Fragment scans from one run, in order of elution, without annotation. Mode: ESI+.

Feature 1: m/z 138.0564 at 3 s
dominant (20-100%) at m/z 94.0636; 92.0480; 79.0402; 78.0329; 66.0357; 65.0383; 55.9347.
intermediate (5-20%) at m/z 122.9442; 109.0502; 93.0578; 80.0457; 67.0391; 66.0461; 65.0135; 62.9807; 52.0301; 51.9377; 51.0216.

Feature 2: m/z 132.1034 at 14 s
dominant (20-100%) at m/z 59.0712; 58.0650.
intermediate (5-20%) at m/z 77.0375; 56.9417.
minor (0-5%) at m/z 91.0590; 89.0376; 78.0426.

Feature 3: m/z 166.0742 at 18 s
dominant (20-100%) at m/z 148.9988; 134.9882; 133.9816; 120.0460; 108.0091; 107.9853; 107.0028; 106.0031; 94.0107; 80.9829; 79.0049; 67.9910; 57.0281; 55.9978; 55.0124; 54.0175; 53.9807; 52.0024.

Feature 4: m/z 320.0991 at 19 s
dominant (20-100%) at m/z 190.0301; 188.0286; 175.0638; 163.0404; 133.0498; 115.0217; 110.0770; 98.0718; 73.0188; 72.0746.
intermediate (5-20%) at m/z 234.1162; 85.0223.
minor (0-5%) at m/z 249.1074.

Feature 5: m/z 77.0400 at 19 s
dominant (20-100%) at m/z 63.9909; 51.0165; 50.0089.
intermediate (5-20%) at m/z 74.9134; 62.9829; 62.0082; 53.0071; 52.0190; 52.0117.

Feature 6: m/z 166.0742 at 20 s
dominant (20-100%) at m/z 151.0317; 149.0243; 135.0115; 134.0059; 110.0196; 107.0210; 106.0139; 81.0374; 80.9981; 79.0196; 69.0009; 68.0037; 67.0205; 57.0412; 56.0059; 54.9987; 54.0276; 53.9933.

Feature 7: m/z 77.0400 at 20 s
dominant (20-100%) at m/z 63.9902; 62.9820; 50.0092.
intermediate (5-20%) at m/z 62.0063; 53.0314; 51.0169.
minor (0-5%) at m/z 63.0145; 51.0584.

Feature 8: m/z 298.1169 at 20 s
dominant (20-100%) at m/z 166.0522.
intermediate (5-20%) at m/z 167.0541; 150.0294; 149.0278; 135.0127; 69.0257; 59.0414; 57.0271.
minor (0-5%) at m/z 109.0346; 61.0212; 55.0120.

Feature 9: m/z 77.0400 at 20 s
dominant (20-100%) at m/z 74.0066; 63.9917; 62.9827; 62.0059; 52.0119; 51.0165; 50.0087.
intermediate (5-20%) at m/z 63.9812.
minor (0-5%) at m/z 61.1590.

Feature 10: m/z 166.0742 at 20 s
dominant (20-100%) at m/z 149.0289; 134.0265; 134.0046; 107.0231; 106.0249; 97.9933; 92.0129; 90.8914; 80.9989; 79.0196; 79.0052; 68.9994; 66.0366; 57.0378; 55.0227; 54.9992; 53.9908; 53.0066.

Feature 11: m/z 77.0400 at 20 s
dominant (20-100%) at m/z 63.9900; 62.9826; 52.0115; 51.0163; 50.0086.
intermediate (5-20%) at m/z 74.9109; 63.0147; 53.0086.

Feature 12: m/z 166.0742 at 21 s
dominant (20-100%) at m/z 149.0278; 135.0149; 134.0078; 122.0212; 107.0237; 107.0080; 92.0134; 90.8912; 81.0366; 80.9992; 80.0139; 79.0207; 69.9777; 65.0059; 55.0313; 55.0225; 54.0264; 53.0080.

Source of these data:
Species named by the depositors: Marine sponges, algae and tunicates
Study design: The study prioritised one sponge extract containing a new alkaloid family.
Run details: extract: n-BuOH partition of EtOH extract; material: marine sponge n-BuOH extract; method: UPLC-QTOF MS/MS, Agilent 6545
Title: Marine Specimens Lab
